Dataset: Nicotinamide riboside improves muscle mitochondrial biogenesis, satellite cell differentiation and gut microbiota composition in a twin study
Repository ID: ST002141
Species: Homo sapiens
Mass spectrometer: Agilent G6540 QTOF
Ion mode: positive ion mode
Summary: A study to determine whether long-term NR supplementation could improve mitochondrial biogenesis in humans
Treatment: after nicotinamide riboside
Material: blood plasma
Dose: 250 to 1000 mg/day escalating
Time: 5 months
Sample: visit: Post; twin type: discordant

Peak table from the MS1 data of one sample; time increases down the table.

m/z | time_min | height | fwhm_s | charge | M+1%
563.465 | 11.98 | 4.1e2 | 14 | - | -
419.318 | 11.98 | 3.9e2 | 6 | - | -
352.321 | 11.99 | 6.0e2 | 10 | - | -
746.561 | 11.99 | 5.1e2 | 32 | - | -
227.173 | 12.00 | 2.1e3 | 34 | - | -
372.273 | 12.00 | 7.5e2 | 34 | - | -
209.163 | 12.01 | 6.5e2 | 10 | - | -
328.214 | 12.01 | 4.8e2 | 5 | - | -
182.961 | 12.02 | 5.1e2 | 6 | - | -
183.148 | 12.02 | 4.0e2 | 3 | - | -
280.237 | 12.02 | 4.0e2 | 8 | - | -
252.205 | 12.02 | 3.8e2 | 6 | - | -
337.328 | 12.03 | 7.8e2 | 6 | - | -
277.197 | 12.03 | 7.1e2 | 7 | - | -
601.469 | 12.04 | 7.0e2 | 16 | - | -
311.185 | 12.04 | 4.7e2 | 18 | - | -
356.312 | 12.04 | 3.7e2 | 5 | - | -
167.117 | 12.05 | 6.7e2 | 10 | - | -
223.988 | 12.05 | 5.3e2 | 6 | - | -
297.243 | 12.05 | 4.8e2 | 4 | - | -
235.132 | 12.05 | 4.2e2 | 6 | - | -
214.181 | 12.06 | 9.5e2 | 12 | - | -
240.198 | 12.06 | 5.0e2 | 3 | - | -
153.100 | 12.06 | 4.9e2 | 3 | - | -
252.122 | 12.06 | 3.9e2 | 7 | - | -
396.331 | 12.06 | 3.9e2 | 10 | - | -
213.145 | 12.07 | 8.1e2 | 17 | - | -
141.102 | 12.07 | 5.7e2 | 11 | - | -
367.375 | 12.07 | 4.2e2 | 16 | - | -
305.268 | 12.07 | 3.7e2 | 6 | - | -
363.307 | 12.08 | 8.6e2 | 6 | - | -
688.519 | 12.08 | 6.7e2 | 10 | - | -
352.318 | 12.08 | 5.8e2 | 11 | - | -
410.350 | 12.08 | 5.8e2 | 16 | - | -
300.204 | 12.08 | 5.7e2 | 15 | - | -
462.319 | 12.08 | 5.0e2 | 19 | - | -
126.110 | 12.08 | 4.8e2 | 29 | - | -
498.398 | 12.08 | 4.6e2 | 12 | - | -
616.477 | 12.08 | 4.3e2 | 9 | - | -
298.045 | 12.08 | 3.8e2 | 12 | - | -
147.056 | 12.09 | 5.8e2 | 13 | - | -
230.174 | 12.09 | 5.5e2 | 10 | - | -
407.335 | 12.09 | 4.4e2 | 10 | - | -
210.156 | 12.09 | 4.0e2 | 5 | - | -
309.298 | 12.10 | 9.2e2 | 15 | - | -
223.217 | 12.10 | 6.9e2 | 5 | - | -
354.336 | 12.10 | 6.3e2 | 7 | - | -
167.155 | 12.10 | 5.7e2 | 7 | - | -
149.023 | 12.10 | 5.6e2 | 3 | - | -
268.228 | 12.10 | 4.1e2 | 13 | - | -
169.090 | 12.10 | 4.1e2 | 13 | - | -
150.076 | 12.11 | 7.1e2 | 9 | - | -
211.144 | 12.11 | 5.2e2 | 15 | - | -
181.170 | 12.11 | 5.2e2 | 13 | - | -
156.137 | 12.12 | 7.7e2 | 3 | - | -
251.152 | 12.12 | 7.1e2 | 6 | - | -
251.183 | 12.12 | 6.7e2 | 9 | - | -
171.102 | 12.12 | 5.1e2 | 5 | - | -
199.178 | 12.12 | 5.1e2 | 7 | - | -
676.674 | 12.12 | 4.2e2 | 10 | - | -
251.157 | 12.13 | 7.1e2 | 17 | - | -
365.341 | 12.13 | 5.3e2 | 5 | - | -
542.428 | 12.14 | 4.8e2 | 12 | - | -
267.170 | 12.14 | 4.6e2 | 6 | - | -
240.194 | 12.14 | 4.2e2 | 7 | - | -
347.313 | 12.15 | 6.9e2 | 8 | - | -
172.170 | 12.15 | 5.8e2 | 20 | - | -
711.210 | 12.15 | 4.7e2 | 16 | - | -
116.070 | 12.15 | 3.9e2 | 9 | - | -
181.169 | 12.16 | 8.4e2 | 9 | - | -
279.158 | 12.16 | 5.7e2 | 36 | - | -
144.138 | 12.16 | 5.6e2 | 4 | - | -
224.131 | 12.16 | 5.4e2 | 10 | - | -
385.350 | 12.17 | 1.1e3 | 34 | - | -
237.233 | 12.17 | 1.0e3 | 3 | - | -
242.222 | 12.17 | 9.9e2 | 20 | - | -
164.143 | 12.17 | 5.5e2 | 15 | - | -
256.264 | 12.17 | 5.4e2 | 16 | - | -
149.070 | 12.17 | 4.4e2 | 9 | - | -
306.279 | 12.18 | 6.3e2 | 12 | - | -
309.293 | 12.18 | 5.2e2 | 4 | - | -
156.111 | 12.18 | 5.2e2 | 6 | - | -
406.203 | 12.18 | 5.1e2 | 6 | - | -
198.185 | 12.18 | 4.1e2 | 14 | - | -
169.133 | 12.18 | 3.9e2 | 6 | - | -
183.146 | 12.18 | 3.8e2 | 9 | - | -
462.323 | 12.19 | 7.5e2 | 6 | - | -
128.108 | 12.19 | 5.1e2 | 8 | - | -
484.409 | 12.19 | 5.0e2 | 6 | - | -
410.343 | 12.19 | 4.3e2 | 7 | - | -
112.040 | 12.19 | 4.1e2 | 13 | - | -
563.470 | 12.19 | 4.1e2 | 8 | - | -
206.191 | 12.20 | 6.4e2 | 17 | - | -
297.243 | 12.20 | 5.9e2 | 7 | - | -
349.293 | 12.20 | 5.2e2 | 8 | - | -
244.264 | 12.20 | 5.0e2 | 7 | - | -
212.173 | 12.21 | 5.5e2 | 4 | - | -
288.251 | 12.21 | 4.4e2 | 11 | - | -
294.207 | 12.21 | 4.1e2 | 5 | - | -
407.340 | 12.21 | 3.8e2 | 12 | - | -
209.163 | 12.23 | 6.5e2 | 10 | - | -
224.127 | 12.23 | 6.5e2 | 9 | - | -
280.238 | 12.23 | 5.3e2 | 13 | - | -
440.378 | 12.24 | 8.8e2 | 16 | - | -
172.096 | 12.24 | 4.5e2 | 13 | - | -
155.117 | 12.25 | 8.0e2 | 13 | - | -
547.398 | 12.25 | 7.3e2 | 11 | - | -
408.331 | 12.25 | 5.8e2 | 16 | - | -
466.372 | 12.25 | 5.7e2 | 5 | - | -
167.154 | 12.25 | 5.1e2 | 3 | - | -
300.200 | 12.25 | 4.9e2 | 9 | - | -
153.101 | 12.25 | 4.3e2 | 10 | - | -
344.227 | 12.25 | 3.9e2 | 15 | - | -
429.338 | 12.26 | 6.2e2 | 24 | - | -
396.358 | 12.26 | 6.1e2 | 15 | - | -
280.259 | 12.27 | 4.8e2 | 5 | - | -
343.298 | 12.27 | 4.8e2 | 6 | - | -
177.112 | 12.27 | 4.2e2 | 7 | - | -
367.374 | 12.27 | 4.2e2 | 6 | - | -
422.348 | 12.28 | 7.2e2 | 3 | - | -
354.337 | 12.28 | 6.5e2 | 13 | - | -
230.173 | 12.28 | 5.8e2 | 6 | - | -
437.371 | 12.28 | 4.8e2 | 4 | - | -
392.290 | 12.28 | 4.8e2 | 24 | - | -
196.126 | 12.28 | 3.9e2 | 3 | - | -
392.344 | 12.28 | 3.9e2 | 19 | - | -
311.185 | 12.29 | 4.8e2 | 9 | - | -
156.138 | 12.29 | 4.4e2 | 16 | - | -
440.354 | 12.29 | 4.1e2 | 5 | - | -
218.077 | 12.30 | 6.9e2 | 8 | - | -
352.315 | 12.30 | 5.0e2 | 4 | - | -
149.023 | 12.30 | 4.4e2 | 15 | - | -
155.080 | 12.31 | 4.3e2 | 6 | - | -
711.215 | 12.31 | 4.0e2 | 14 | - | -
128.107 | 12.32 | 5.1e2 | 4 | - | -
381.340 | 12.33 | 7.7e2 | 21 | - | -
223.219 | 12.33 | 6.5e2 | 4 | - | -
394.165 | 12.33 | 6.3e2 | 28 | - | -
708.499 | 12.33 | 5.0e2 | 4 | - | -
440.387 | 12.34 | 6.0e2 | 6 | - | -
211.170 | 12.34 | 5.2e2 | 21 | - | -
115.087 | 12.34 | 3.7e2 | 11 | - | -
252.123 | 12.35 | 5.1e2 | 7 | - | -
356.316 | 12.35 | 3.9e2 | 26 | - | -
200.127 | 12.36 | 4.2e2 | 6 | - | -
211.146 | 12.37 | 6.3e2 | 3 | - | -
235.132 | 12.37 | 4.9e2 | 14 | - | -
150.077 | 12.37 | 4.1e2 | 3 | - | -
227.175 | 12.38 | 1.8e3 | 13 | - | -
352.324 | 12.38 | 6.1e2 | 4 | - | -
498.397 | 12.38 | 4.7e2 | 9 | - | -
169.132 | 12.39 | 5.4e2 | 4 | - | -
163.131 | 12.39 | 4.1e2 | 5 | - | -
197.128 | 12.39 | 3.9e2 | 6 | - | -
178.159 | 12.40 | 7.6e2 | 12 | - | -
290.287 | 12.40 | 5.7e2 | 5 | - | -
256.226 | 12.40 | 5.3e2 | 4 | - | -
213.141 | 12.41 | 8.1e2 | 4 | - | -
454.370 | 12.41 | 6.4e2 | 5 | - | -
161.070 | 12.41 | 3.8e2 | 6 | - | -
256.173 | 12.42 | 4.7e2 | 4 | - | -
347.312 | 12.43 | 5.1e2 | 5 | - | -
428.384 | 12.43 | 4.9e2 | 4 | - | -
703.533 | 12.43 | 4.3e2 | 4 | - | -
317.324 | 12.43 | 4.1e2 | 9 | - | -
359.096 | 12.46 | 4.1e2 | 3 | - | -
